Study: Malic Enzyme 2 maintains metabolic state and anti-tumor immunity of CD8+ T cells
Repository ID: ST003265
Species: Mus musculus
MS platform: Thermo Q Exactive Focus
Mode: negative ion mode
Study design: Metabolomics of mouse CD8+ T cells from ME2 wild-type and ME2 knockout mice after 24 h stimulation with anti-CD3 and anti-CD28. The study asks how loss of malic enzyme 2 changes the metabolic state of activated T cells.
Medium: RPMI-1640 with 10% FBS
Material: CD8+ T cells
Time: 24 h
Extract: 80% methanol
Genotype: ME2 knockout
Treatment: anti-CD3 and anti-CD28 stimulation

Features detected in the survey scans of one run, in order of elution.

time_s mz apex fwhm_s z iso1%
1229 178.984 1.6e5 37 - -
1230 83.025 1.1e6 10 - -
1230 115.040 8.5e5 6 - -
1230 109.041 3.9e5 121 - -
1230 173.958 3.6e5 186 - -
1230 91.030 1.9e5 8 - -
1230 254.962 1.8e5 38 - -
1232 96.970 1.5e6 5 - -
1232 115.040 8.3e5 6 - -
1234 96.978 2.6e5 47 - -
1237 178.984 1.5e5 4 - -
1238 115.040 7.9e5 4 - -
1239 154.948 1.2e6 20 - -
1239 254.962 1.6e5 4 - -
1240 96.970 1.5e6 8 - -
1240 155.002 7.3e5 16 - -
1243 75.009 7.9e5 9 - -
1243 178.984 1.8e5 20 - -
1243 254.962 1.4e5 5 - -
1245 76.970 1.4e6 12 - -
1245 115.040 7.6e5 3 - -
1249 196.995 1.2e6 23 - -
1249 154.948 1.1e6 4 - -
1249 166.984 4.8e5 6 - -
1250 176.984 5.8e5 9 - -
1250 194.906 1.4e5 137 - -
1252 155.002 7.9e5 10 - -
1253 154.948 1.2e6 5 - -
1253 174.956 2.6e5 7 - -
1254 83.025 1.0e6 15 - -
1256 115.040 8.4e5 20 - -
1257 683.269 3.7e5 28 1 33
1258 76.970 1.4e6 16 - -
1258 154.948 1.3e6 5 - -
1258 75.009 1.1e6 5 - -
1258 176.936 7.8e5 33 - -
1258 176.984 5.5e5 8 - -
1260 179.038 2.4e5 21 - -
1262 202.027 3.3e5 27 - -
1263 154.948 1.3e6 7 - -
1263 121.030 9.7e5 23 - -
1263 96.970 1.3e6 20 - -
1263 98.025 7.2e5 37 - -
1264 76.970 1.5e6 10 - -
1264 73.030 5.3e5 17 - -
1265 166.984 4.8e5 15 - -
1266 154.948 1.4e6 6 - -
1266 176.984 5.6e5 12 - -
1266 112.986 3.2e5 39 - -
1269 115.040 8.9e5 31 - -
1270 171.103 6.7e5 30 - -
1270 178.984 1.7e5 14 - -
1272 154.948 1.4e6 10 - -
1272 73.030 5.3e5 19 - -
1272 132.982 3.5e5 85 - -
1273 75.009 1.1e6 16 - -
1273 83.025 1.1e6 20 - -
1273 85.004 5.3e5 30 - -
1273 194.940 1.3e5 12 - -
1274 121.030 1.0e6 13 - -
1275 138.020 4.6e5 12 - -
1275 178.984 1.6e5 10 - -
1276 179.038 2.5e5 23 - -
1277 155.002 7.8e5 11 - -
1281 83.025 9.7e5 6 - -
1284 154.948 1.4e6 5 - -
1284 121.030 9.3e5 6 - -
1284 112.986 3.1e5 77 - -
1285 171.103 6.5e5 30 - -
1286 99.020 1.7e5 63 - -
1288 76.970 1.7e6 7 - -
1288 154.948 1.6e6 4 - -
1288 96.970 1.1e6 16 - -
1288 155.002 8.8e5 16 - -
1288 129.056 4.6e5 242 - -
1288 202.027 2.9e5 23 - -
1290 83.025 1.2e6 5 - -
1290 174.955 3.0e5 33 - -
1291 75.009 1.4e6 9 - -
1291 98.025 1.1e6 30 - -
1291 176.936 6.7e5 8 - -
1291 85.005 6.6e5 11 - -
1293 96.970 1.0e6 3 - -
1294 76.970 1.5e6 13 - -
1294 121.030 9.9e5 16 - -
1294 176.984 5.5e5 24 - -
1295 96.970 1.1e6 10 - -
1295 166.984 5.1e5 25 - -
1298 73.030 4.9e5 26 - -
1299 154.948 1.6e6 11 - -
1300 155.002 9.1e5 22 - -
1300 115.040 8.7e5 7 - -
1301 76.970 1.5e6 19 - -
1301 176.936 6.0e5 30 - -
1301 78.959 4.9e5 20 - -
1305 199.171 9.6e5 124 - -
1305 83.025 1.0e6 16 - -
1305 96.970 9.8e5 8 - -
1305 98.025 9.3e5 9 - -
1305 85.004 6.6e5 11 - -
